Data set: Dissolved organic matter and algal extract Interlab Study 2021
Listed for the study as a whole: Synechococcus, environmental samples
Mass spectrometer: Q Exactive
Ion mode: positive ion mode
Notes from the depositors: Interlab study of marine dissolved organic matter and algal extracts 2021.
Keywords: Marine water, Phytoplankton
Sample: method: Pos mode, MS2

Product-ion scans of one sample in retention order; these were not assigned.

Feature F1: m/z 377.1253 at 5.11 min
[95.050] 634
[107.087] 589
[109.066] 611
[171.118] 630
[173.097] 795
[185.098] 672
[211.113] 699
[243.103] 709
[257.119] 648
[271.133] 757
[285.115] 716
[299.132] 680
[313.110] 643
[317.145] 584
[331.119] 963
[331.162] 810
[341.141] 666
[345.108] 656
[345.147] 943
[359.113] 890
[359.159] 999
[360.146] 921

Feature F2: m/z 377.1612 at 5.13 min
[83.050] 501
[93.071] 456
[95.050] 487
[97.066] 440
[107.086] 520
[119.086] 481
[157.101] 508
[185.097] 450
[187.112] 481
[199.113] 477
[211.113] 569
[239.107] 425
[241.123] 432
[313.145] 783
[317.143] 527
[331.120] 600
[331.160] 762
[341.140] 544
[345.145] 593
[359.118] 534
[359.159] 999
[360.145] 723

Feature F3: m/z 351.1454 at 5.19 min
[93.071] 478
[107.086] 504
[109.066] 503
[157.101] 456
[159.081] 521
[171.117] 446
[173.097] 648
[185.096] 489
[199.112] 568
[203.107] 509
[227.107] 548
[231.101] 552
[241.123] 571
[245.118] 745
[259.132] 728
[273.114] 661
[287.130] 704
[305.140] 728
[315.125] 499
[319.130] 486
[333.138] 999
[334.131] 714

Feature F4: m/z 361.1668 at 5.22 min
[93.071] 652
[95.086] 579
[107.086] 614
[109.066] 570
[114.092] 564
[119.086] 522
[133.102] 566
[197.097] 510
[199.113] 608
[227.107] 693
[241.124] 564
[255.104] 541
[255.137] 552
[269.119] 516
[273.115] 531
[287.131] 555
[297.149] 601
[301.148] 526
[315.128] 797
[315.160] 719
[343.120] 695
[343.162] 999

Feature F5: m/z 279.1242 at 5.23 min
[105.071] 628
[119.086] 774
[131.086] 498
[145.102] 578
[149.024] 813
[159.081] 601
[159.117] 551
[161.097] 540
[173.097] 892
[177.091] 529
[187.112] 667
[191.107] 762
[201.091] 624
[205.123] 566
[215.107] 744
[219.100] 862
[220.134] 531
[233.116] 911
[234.113] 999
[261.116] 790
[262.109] 689
[262.146] 696

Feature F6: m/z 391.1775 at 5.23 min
[83.050] 354
[86.098] 472
[95.050] 404
[107.086] 468
[109.066] 334
[120.082] 325
[149.024] 591
[220.134] 535
[239.107] 310
[241.123] 393
[253.123] 305
[281.119] 397
[285.115] 325
[299.130] 415
[327.124] 501
[327.161] 309
[345.136] 420
[345.173] 315
[373.128] 573
[373.170] 381
[374.163] 444
[391.183] 999

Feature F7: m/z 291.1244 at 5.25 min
[105.071] 496
[109.066] 452
[145.102] 525
[147.081] 523
[157.102] 695
[159.081] 448
[159.118] 524
[171.118] 645
[173.097] 513
[175.112] 470
[185.097] 669
[187.112] 506
[199.113] 559
[203.107] 774
[217.121] 525
[227.107] 521
[228.103] 469
[231.100] 833
[245.116] 999
[246.113] 890
[273.117] 825
[274.109] 904

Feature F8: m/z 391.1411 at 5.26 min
[83.050] 289
[86.097] 536
[95.087] 292
[119.086] 330
[120.082] 294
[149.024] 517
[173.097] 303
[220.134] 315
[225.092] 296
[227.108] 298
[239.108] 302
[253.124] 301
[257.119] 342
[267.140] 294
[285.115] 385
[299.130] 445
[327.125] 394
[345.137] 553
[373.128] 715
[373.176] 515
[374.165] 343
[391.144] 999

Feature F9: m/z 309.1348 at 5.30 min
[59.050] 708
[83.050] 604
[95.050] 527
[105.071] 572
[109.066] 568
[119.087] 781
[133.102] 542
[135.081] 526
[157.102] 612
[161.096] 656
[175.113] 641
[187.113] 530
[189.092] 738
[203.107] 951
[217.123] 706
[231.101] 767
[245.118] 811
[263.130] 721
[264.126] 570
[277.119] 578
[291.127] 858
[292.120] 999

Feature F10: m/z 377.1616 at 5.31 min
[97.066] 272
[107.087] 262
[109.066] 266
[123.081] 268
[135.081] 302
[157.102] 284
[173.097] 251
[225.129] 301
[229.124] 273
[241.123] 302
[253.124] 251
[267.140] 252
[271.134] 390
[285.116] 254
[285.151] 282
[299.130] 254
[313.145] 408
[331.120] 439
[331.153] 467
[359.156] 491
[360.146] 307
[377.167] 999

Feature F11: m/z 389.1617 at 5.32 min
[83.050] 262
[86.097] 320
[93.071] 370
[95.050] 266
[105.071] 269
[107.087] 302
[119.086] 245
[123.081] 248
[135.082] 245
[145.102] 236
[147.081] 263
[157.102] 319
[189.092] 227
[211.114] 268
[225.129] 257
[283.135] 324
[297.151] 264
[325.144] 259
[343.157] 458
[371.155] 393
[372.147] 318
[389.167] 999

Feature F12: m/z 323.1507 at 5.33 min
[109.066] 734
[121.102] 543
[123.081] 549
[147.081] 572
[161.097] 590
[173.097] 636
[175.077] 620
[175.112] 552
[189.092] 909
[203.107] 960
[217.087] 799
[217.123] 815
[231.102] 795
[231.139] 603
[245.117] 670
[259.134] 820
[277.108] 674
[290.138] 833
[291.136] 957
[305.106] 714
[305.143] 965
[306.137] 999

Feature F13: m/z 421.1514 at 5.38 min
[60.046] 525
[93.071] 526
[99.045] 520
[107.087] 680
[109.066] 836
[135.081] 648
[159.081] 589
[161.097] 556
[199.113] 607
[241.124] 633
[269.118] 652
[283.097] 524
[297.114] 674
[297.150] 580
[311.129] 691
[315.126] 544
[375.145] 743
[385.168] 568
[403.143] 969
[403.192] 745
[404.176] 530
[421.151] 999

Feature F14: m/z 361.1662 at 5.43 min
[83.050] 597
[107.086] 547
[109.066] 553
[111.045] 499
[119.086] 566
[123.081] 554
[157.102] 513
[171.117] 620
[185.097] 694
[227.108] 597
[229.124] 525
[241.122] 740
[255.103] 548
[255.140] 644
[269.119] 638
[269.156] 577
[297.152] 561
[315.127] 766
[315.157] 714
[343.116] 617
[343.162] 999
[344.152] 599

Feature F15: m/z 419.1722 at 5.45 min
[60.046] 362
[81.071] 358
[83.051] 350
[95.051] 383
[105.071] 380
[107.087] 375
[109.066] 474
[119.087] 376
[131.087] 338
[133.102] 333
[135.082] 371
[151.077] 316
[253.124] 322
[309.150] 328
[313.147] 318
[327.162] 324
[355.156] 364
[359.153] 325
[373.171] 429
[401.168] 532
[402.160] 325
[419.177] 999

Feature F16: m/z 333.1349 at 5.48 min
[93.071] 276
[105.071] 227
[109.066] 247
[119.086] 236
[143.086] 253
[157.102] 314
[171.118] 255
[183.117] 233
[185.097] 259
[187.113] 233
[213.127] 250
[227.106] 300
[241.124] 363
[269.119] 281
[269.156] 241
[273.118] 356
[287.131] 497
[301.119] 360
[315.129] 369
[315.159] 349
[316.158] 263
[333.139] 999

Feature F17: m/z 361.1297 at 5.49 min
[83.050] 634
[95.050] 585
[95.087] 588
[107.087] 660
[135.081] 800
[145.102] 581
[159.081] 611
[173.097] 649
[213.092] 687
[225.129] 686
[227.108] 829
[241.124] 699
[255.105] 637
[255.139] 646
[269.118] 619
[297.150] 773
[301.147] 612
[315.126] 823
[315.161] 999
[343.119] 746
[343.162] 998
[344.153] 655

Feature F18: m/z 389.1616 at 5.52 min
[83.050] 294
[86.097] 237
[95.050] 287
[105.071] 343
[107.087] 328
[109.066] 337
[121.066] 243
[123.081] 276
[151.076] 255
[195.118] 264
[197.097] 246
[211.113] 238
[241.123] 293
[255.140] 344
[283.134] 332
[325.144] 317
[329.142] 272
[343.120] 262
[343.158] 371
[371.153] 462
[372.149] 248
[389.166] 999

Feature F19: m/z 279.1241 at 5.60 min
[58.066] 480
[91.055] 774
[107.086] 389
[119.086] 664
[137.047] 796
[145.102] 526
[149.024] 581
[149.060] 530
[159.081] 449
[159.117] 436
[173.097] 676
[177.092] 410
[187.113] 531
[191.107] 542
[201.091] 453
[215.107] 493
[219.101] 624
[233.117] 746
[234.113] 395
[261.114] 686
[262.109] 525
[279.127] 999

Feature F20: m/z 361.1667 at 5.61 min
[81.071] 331
[83.050] 310
[93.071] 408
[95.050] 294
[100.113] 678
[105.071] 326
[107.087] 358
[121.066] 298
[185.097] 295
[199.113] 304
[213.127] 299
[241.123] 328
[255.138] 323
[280.192] 677
[297.150] 291
[301.147] 309
[315.126] 371
[315.158] 403
[343.118] 373
[343.158] 641
[344.190] 547
[361.171] 999

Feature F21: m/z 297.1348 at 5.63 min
[83.050] 598
[84.082] 631
[95.087] 636
[107.086] 685
[109.066] 655
[109.102] 674
[111.045] 737
[119.086] 590
[121.102] 684
[123.081] 640
[149.060] 576
[163.076] 647
[173.097] 700
[177.092] 763
[191.107] 640
[209.117] 774
[215.107] 592
[219.102] 997
[233.118] 999
[251.130] 648
[279.122] 845
[297.133] 920

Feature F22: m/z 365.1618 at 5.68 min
[105.071] 278
[109.066] 361
[119.086] 266
[123.081] 279
[173.097] 338
[187.113] 258
[199.112] 264
[213.129] 277
[217.124] 303
[227.108] 267
[245.118] 322
[255.139] 370
[259.135] 289
[287.129] 261
[301.108] 269
[301.145] 598
[319.157] 339
[329.139] 361
[347.153] 554
[347.233] 458
[348.148] 334
[365.165] 999

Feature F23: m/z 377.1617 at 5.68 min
[81.071] 252
[83.050] 246
[93.071] 255
[97.066] 272
[107.086] 311
[135.081] 258
[171.118] 266
[206.155] 680
[211.113] 247
[213.129] 254
[229.124] 281
[243.139] 235
[267.139] 236
[271.134] 390
[285.150] 248
[299.129] 279
[313.145] 440
[317.142] 300
[331.157] 384
[359.150] 389
[360.148] 258
[377.166] 999

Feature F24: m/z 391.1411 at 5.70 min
[81.071] 481
[83.050] 475
[93.071] 564
[105.071] 546
[107.086] 547
[109.066] 702
[114.092] 480
[119.086] 467
[133.102] 490
[135.081] 620
[149.024] 843
[211.113] 558
[215.107] 535
[225.129] 463
[241.124] 466
[285.114] 499
[327.124] 457
[327.161] 573
[345.135] 577
[345.173] 558
[373.172] 752
[391.141] 999

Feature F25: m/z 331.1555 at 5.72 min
[81.071] 379
[83.050] 402
[93.071] 393
[95.087] 356
[105.071] 360
[107.086] 452
[109.066] 357
[119.086] 336
[157.102] 407
[171.117] 417
[173.097] 377
[183.118] 366
[197.133] 411
[199.113] 372
[211.113] 390
[225.129] 467
[243.138] 351
[271.135] 344
[285.116] 378
[285.150] 638
[299.104] 999
[313.147] 618

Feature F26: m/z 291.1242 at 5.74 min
[107.086] 555
[119.086] 627
[131.086] 627
[133.102] 547
[145.102] 591
[147.081] 536
[157.102] 838
[159.118] 551
[161.097] 550
[171.117] 733
[185.097] 841
[189.091] 631
[199.113] 735
[203.107] 978
[217.123] 826
[218.118] 828
[231.104] 677
[245.115] 999
[245.151] 599
[246.113] 540
[273.116] 722
[273.151] 646

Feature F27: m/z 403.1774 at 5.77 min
[81.071] 274
[83.050] 330
[93.071] 271
[95.050] 276
[95.087] 272
[107.087] 287
[109.066] 381
[119.087] 304
[121.066] 241
[121.102] 272
[123.081] 258
[131.086] 234
[135.081] 320
[147.081] 249
[151.076] 243
[173.097] 264
[311.130] 288
[339.159] 281
[357.173] 408
[385.129] 269
[385.172] 351
[403.183] 999

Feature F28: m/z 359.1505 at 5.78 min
[81.071] 426
[93.071] 422
[95.050] 424
[95.087] 439
[107.087] 565
[114.129] 689
[116.108] 405
[119.086] 417
[135.081] 388
[149.097] 332
[154.123] 334
[157.102] 398
[161.097] 373
[171.118] 410
[225.128] 340
[246.171] 492
[253.126] 399
[267.140] 366
[285.150] 349
[313.146] 677
[341.143] 409
[359.155] 999

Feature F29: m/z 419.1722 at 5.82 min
[81.071] 358
[83.050] 351
[93.071] 400
[95.050] 354
[107.087] 408
[109.065] 447
[121.066] 336
[123.082] 448
[133.102] 394
[137.061] 338
[145.102] 335
[147.081] 336
[157.102] 372
[163.076] 452
[267.139] 336
[295.133] 345
[327.161] 407
[355.154] 450
[373.167] 633
[383.149] 345
[401.163] 681
[419.176] 999

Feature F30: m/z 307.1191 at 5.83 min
[119.086] 576
[135.081] 562
[157.102] 515
[159.081] 596
[159.118] 645
[161.097] 512
[173.097] 759
[175.112] 525
[187.113] 626
[201.092] 793
[201.128] 577
[215.108] 700
[229.122] 509
[233.118] 570
[243.139] 673
[247.094] 505
[261.111] 543
[261.150] 662
[289.112] 585
[289.146] 878
[290.141] 529
[307.122] 999

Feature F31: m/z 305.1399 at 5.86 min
[119.086] 294
[145.102] 317
[157.102] 402
[159.081] 273
[159.118] 269
[171.117] 280
[173.097] 259
[182.119] 540
[185.097] 329
[185.133] 280
[199.113] 374
[203.107] 283
[213.129] 312
[217.123] 315
[227.107] 269
[231.101] 276
[231.137] 260
[241.123] 317
[245.116] 410
[259.134] 524
[287.130] 505
[305.144] 999

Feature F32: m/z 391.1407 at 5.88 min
[83.050] 499
[93.071] 436
[107.087] 395
[109.066] 426
[133.102] 374
[135.081] 385
[149.024] 704
[173.097] 393
[241.124] 355
[253.124] 403
[299.129] 461
[299.165] 377
[309.150] 368
[313.145] 542
[327.125] 359
[327.161] 529
[345.138] 413
[345.170] 528
[373.126] 409
[373.172] 674
[374.161] 432
[391.140] 999

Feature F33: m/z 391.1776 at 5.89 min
[81.071] 557
[83.050] 538
[109.066] 468
[119.086] 653
[120.082] 522
[121.066] 460
[133.103] 450
[135.081] 560
[145.102] 514
[149.024] 999
[171.118] 516
[215.109] 495
[227.108] 474
[241.123] 588
[257.120] 496
[313.146] 466
[327.164] 701
[345.138] 524
[345.170] 686
[373.132] 496
[373.172] 821
[374.165] 519

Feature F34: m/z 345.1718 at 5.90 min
[60.046] 993
[81.071] 641
[93.071] 505
[102.092] 999
[105.071] 692
[107.086] 501
[109.066] 448
[119.087] 587
[121.066] 529
[133.102] 486
[145.102] 518
[157.102] 468
[171.117] 544
[211.114] 524
[239.107] 607
[257.117] 498
[281.155] 543
[285.119] 457
[285.146] 458
[299.130] 822
[299.160] 822
[327.163] 734

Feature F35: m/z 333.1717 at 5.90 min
[107.086] 323
[109.066] 271
[119.086] 285
[145.102] 314
[157.102] 327
[171.118] 360
[173.097] 279
[185.097] 317
[199.113] 381
[227.108] 373
[241.123] 392
[245.117] 277
[255.101] 319
[269.155] 264
[273.113] 318
[273.147] 266
[287.130] 466
[287.167] 291
[301.117] 290
[315.127] 430
[315.162] 384
[333.174] 999

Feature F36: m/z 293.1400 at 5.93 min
[83.050] 310
[105.071] 257
[107.086] 265
[119.086] 305
[133.102] 260
[145.102] 354
[159.081] 279
[159.118] 389
[161.097] 255
[173.097] 385
[187.112] 430
[201.092] 251
[201.128] 251
[205.123] 328
[215.107] 380
[229.123] 447
[233.117] 434
[247.134] 522
[248.131] 383
[275.131] 459
[276.126] 511
[293.143] 999

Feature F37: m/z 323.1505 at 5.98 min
[59.050] 612
[95.050] 475
[107.086] 520
[109.066] 557
[119.086] 632
[133.102] 550
[145.102] 594
[159.118] 485
[161.097] 515
[173.097] 579
[189.092] 648
[203.107] 590
[217.086] 550
[217.123] 660
[231.139] 552
[245.118] 483
[259.133] 740
[277.144] 561
[305.141] 942
[306.138] 477
[306.206] 584
[323.154] 999

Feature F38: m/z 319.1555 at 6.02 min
[107.087] 298
[109.066] 330
[119.086] 308
[136.076] 433
[143.086] 281
[145.102] 315
[157.102] 433
[159.118] 340
[164.071] 572
[171.118] 322
[185.097] 287
[199.112] 350
[213.093] 268
[213.128] 381
[241.125] 294
[245.117] 286
[255.139] 395
[259.132] 391
[273.115] 293
[273.150] 623
[301.145] 465
[319.158] 999

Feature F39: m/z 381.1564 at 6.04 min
[83.050] 348
[107.086] 452
[109.065] 442
[119.087] 351
[145.102] 324
[159.118] 323
[187.112] 445
[215.108] 372
[217.123] 358
[229.123] 399
[243.102] 343
[257.118] 330
[271.135] 335
[290.212] 999
[303.125] 420
[317.140] 504
[335.151] 495
[345.135] 410
[349.133] 328
[363.143] 522
[363.185] 425
[381.153] 672

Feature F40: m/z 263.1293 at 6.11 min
[93.071] 326
[105.071] 321
[107.086] 316
[119.086] 386
[120.081] 341
[133.102] 353
[145.102] 370
[147.081] 360
[157.102] 463
[161.097] 381
[171.118] 378
[173.097] 332
[175.076] 341
[175.113] 576
[176.107] 859
[189.092] 411
[189.128] 323
[203.107] 784
[204.102] 344
[217.123] 809
[245.117] 561
[263.132] 999

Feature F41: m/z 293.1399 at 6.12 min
[70.066] 524
[105.071] 338
[107.086] 316
[119.086] 771
[133.102] 317
[145.102] 398
[159.081] 312
[159.118] 534
[161.097] 350
[163.076] 438
[173.097] 478
[187.113] 457
[205.123] 352
[215.108] 470
[219.138] 368
[229.124] 465
[233.116] 471
[247.133] 536
[248.130] 342
[275.130] 678
[276.125] 713
[293.142] 999

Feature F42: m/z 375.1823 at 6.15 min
[81.071] 476
[83.050] 472
[95.087] 526
[99.045] 423
[105.071] 466
[107.086] 437
[109.066] 565
[119.087] 444
[121.102] 430
[157.102] 506
[173.097] 432
[227.108] 516
[241.124] 467
[269.120] 475
[283.135] 574
[311.129] 487
[315.125] 501
[329.142] 680
[329.172] 675
[357.131] 703
[357.178] 542
[375.186] 999

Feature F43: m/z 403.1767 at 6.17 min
[67.056] 337
[81.071] 384
[83.050] 363
[93.071] 369
[95.050] 381
[95.087] 369
[105.071] 347
[107.086] 430
[109.066] 399
[123.082] 387
[133.102] 326
[135.081] 388
[145.102] 410
[151.077] 336
[157.103] 323
[163.076] 318
[175.077] 358
[339.162] 406
[357.173] 345
[385.171] 608
[386.165] 355
[403.182] 999

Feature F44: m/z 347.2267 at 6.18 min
[55.055] 97
[69.071] 128
[81.071] 168
[83.087] 132
[93.071] 114
[95.087] 178
[97.102] 120
[105.071] 119
[107.086] 100
[109.102] 127
[119.086] 192
[121.102] 78
[123.081] 81
[133.102] 110
[135.081] 83
[145.104] 83
[189.165] 105
[241.123] 84
[255.138] 82
[301.145] 133
[329.141] 101
[347.227] 999

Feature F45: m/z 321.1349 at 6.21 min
[109.066] 350
[119.086] 393
[145.102] 400
[157.102] 354
[159.081] 379
[159.118] 430
[171.118] 402
[173.097] 368
[187.113] 451
[201.091] 386
[215.108] 563
[229.120] 392
[243.101] 389
[257.118] 394
[257.155] 426
[260.092] 401
[275.130] 576
[289.118] 366
[303.125] 599
[303.161] 644
[304.120] 370
[321.138] 999

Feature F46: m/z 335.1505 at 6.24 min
[107.086] 281
[114.092] 362
[119.086] 264
[123.081] 259
[131.118] 487
[145.102] 263
[157.101] 269
[159.081] 284
[171.118] 273
[173.097] 315
[187.112] 301
[215.108] 363
[229.123] 467
[243.139] 329
[257.117] 290
[267.244] 296
[271.135] 457
[275.131] 337
[285.124] 335
[289.146] 511
[317.142] 639
[335.154] 999

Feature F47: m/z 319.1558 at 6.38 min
[107.086] 269
[119.086] 299
[145.102] 325
[157.102] 303
[159.118] 268
[171.118] 339
[173.097] 275
[185.133] 288
[189.092] 265
[199.113] 320
[213.092] 269
[213.128] 340
[227.144] 293
[231.138] 321
[241.124] 290
[255.140] 369
[258.111] 267
[259.135] 368
[260.092] 328
[273.150] 533
[301.146] 562
[319.157] 999

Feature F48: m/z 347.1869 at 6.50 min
[81.071] 534
[93.071] 457
[95.086] 622
[105.071] 490
[107.086] 644
[109.065] 473
[119.086] 486
[157.102] 519
[159.118] 469
[173.097] 531
[199.113] 511
[213.128] 497
[227.108] 477
[241.123] 625
[255.139] 667
[283.134] 618
[287.130] 568
[301.145] 915
[301.181] 475
[329.140] 999
[329.177] 752
[347.190] 938

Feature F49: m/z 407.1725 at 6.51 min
[81.071] 546
[83.050] 494
[91.055] 552
[94.066] 645
[95.087] 579
[107.086] 528
[109.066] 474
[119.086] 633
[121.066] 463
[123.081] 479
[131.086] 535
[133.102] 541
[135.081] 481
[145.101] 515
[157.102] 466
[173.097] 489
[241.124] 465
[283.134] 493
[329.140] 600
[343.155] 661
[389.157] 953
[407.167] 999

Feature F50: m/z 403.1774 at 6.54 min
[81.071] 339
[83.050] 259
[93.071] 371
[95.050] 367
[95.087] 323
[97.066] 261
[101.061] 413
[107.086] 318
[109.066] 333
[114.092] 557
[119.086] 325
[121.065] 291
[121.102] 284
[123.081] 282
[133.102] 293
[135.081] 290
[297.151] 258
[339.161] 330
[357.173] 366
[385.166] 325
[386.168] 274
[403.181] 999

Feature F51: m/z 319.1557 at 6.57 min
[70.066] 288
[81.071] 231
[107.086] 215
[109.066] 210
[119.086] 229
[145.102] 241
[157.102] 286
[159.118] 238
[171.117] 308
[173.097] 212
[185.133] 266
[199.113] 248
[213.128] 273
[227.108] 207
[227.143] 234
[231.139] 256
[241.123] 268
[255.139] 336
[259.134] 319
[273.150] 477
[301.146] 430
[319.157] 999

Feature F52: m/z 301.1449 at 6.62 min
[81.071] 552
[83.050] 448
[93.071] 513
[95.086] 544
[107.086] 512
[109.102] 482
[119.086] 510
[133.102] 464
[145.102] 454
[157.102] 530
[171.118] 489
[173.097] 525
[187.112] 463
[195.117] 467
[213.128] 490
[227.109] 459
[227.144] 584
[241.124] 655
[255.140] 999
[273.151] 466
[283.136] 620
[283.167] 516

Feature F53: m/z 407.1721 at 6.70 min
[81.071] 443
[83.050] 523
[93.071] 447
[95.087] 495
[107.086] 452
[123.081] 450
[131.086] 454
[133.102] 441
[157.102] 518
[177.092] 423
[183.118] 439
[199.112] 458
[215.108] 408
[241.124] 424
[255.138] 453
[283.134] 513
[297.149] 413
[329.140] 526
[343.155] 518
[361.166] 550
[389.162] 878
[407.168] 999

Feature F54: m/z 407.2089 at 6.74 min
[81.071] 468
[84.082] 605
[93.071] 565
[95.086] 447
[105.071] 436
[107.086] 585
[109.066] 532
[119.086] 507
[121.102] 434
[131.086] 428
[133.101] 481
[135.081] 465
[143.119] 999
[145.102] 519
[173.097] 425
[227.108] 406
[283.135] 526
[325.144] 441
[343.155] 750
[361.167] 411
[371.149] 433
[389.159] 777

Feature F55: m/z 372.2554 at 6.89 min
[81.071] 58
[83.050] 46
[93.071] 38
[95.050] 42
[95.087] 55
[102.092] 59
[105.071] 45
[107.086] 67
[109.066] 42
[109.102] 49
[119.086] 57
[121.066] 48
[121.102] 42
[123.081] 42
[133.102] 41
[135.081] 43
[145.102] 38
[147.081] 39
[171.118] 40
[327.161] 49
[355.154] 45
[372.255] 999

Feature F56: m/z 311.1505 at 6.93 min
[83.050] 560
[93.071] 539
[95.087] 521
[107.086] 695
[109.066] 491
[109.102] 654
[119.086] 517
[121.102] 509
[123.081] 677
[125.097] 483
[133.102] 511
[138.092] 619
[149.097] 494
[173.097] 457
[187.113] 548
[191.107] 488
[205.123] 816
[215.108] 480
[233.118] 999
[265.143] 847
[293.141] 497
[311.155] 504

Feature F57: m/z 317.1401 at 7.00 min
[83.050] 439
[85.029] 442
[95.086] 506
[107.086] 502
[119.086] 570
[133.102] 459
[145.102] 461
[157.102] 590
[171.118] 482
[183.119] 498
[197.134] 544
[211.113] 558
[215.107] 457
[229.125] 501
[243.136] 498
[257.129] 999
[257.156] 626
[271.141] 891
[271.172] 725
[285.125] 869
[299.135] 627
[299.167] 656

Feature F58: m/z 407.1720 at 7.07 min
[81.071] 504
[93.071] 419
[95.050] 410
[95.086] 547
[99.045] 411
[105.071] 494
[107.086] 481
[109.066] 527
[119.086] 474
[121.102] 498
[123.081] 526
[135.081] 473
[143.119] 573
[145.102] 479
[171.118] 449
[227.109] 423
[329.140] 522
[343.156] 464
[347.151] 439
[361.166] 548
[389.156] 485
[407.167] 999

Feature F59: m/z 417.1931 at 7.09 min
[81.071] 523
[83.050] 484
[93.071] 461
[95.050] 481
[95.086] 456
[105.071] 395
[107.087] 671
[109.065] 520
[109.102] 490
[119.086] 522
[121.102] 379
[123.081] 451
[135.081] 471
[145.102] 454
[159.082] 423
[161.097] 444
[173.097] 423
[353.176] 448
[357.174] 379
[371.190] 437
[399.182] 484
[417.196] 999

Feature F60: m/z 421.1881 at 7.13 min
[81.071] 541
[83.050] 481
[93.071] 515
[95.087] 679
[97.066] 464
[107.087] 622
[109.066] 424
[119.086] 594
[121.102] 454
[123.081] 626
[133.102] 605
[135.081] 495
[145.102] 427
[149.097] 450
[159.081] 444
[161.097] 427
[173.133] 518
[288.291] 999
[343.155] 469
[357.171] 547
[403.177] 650
[421.185] 858
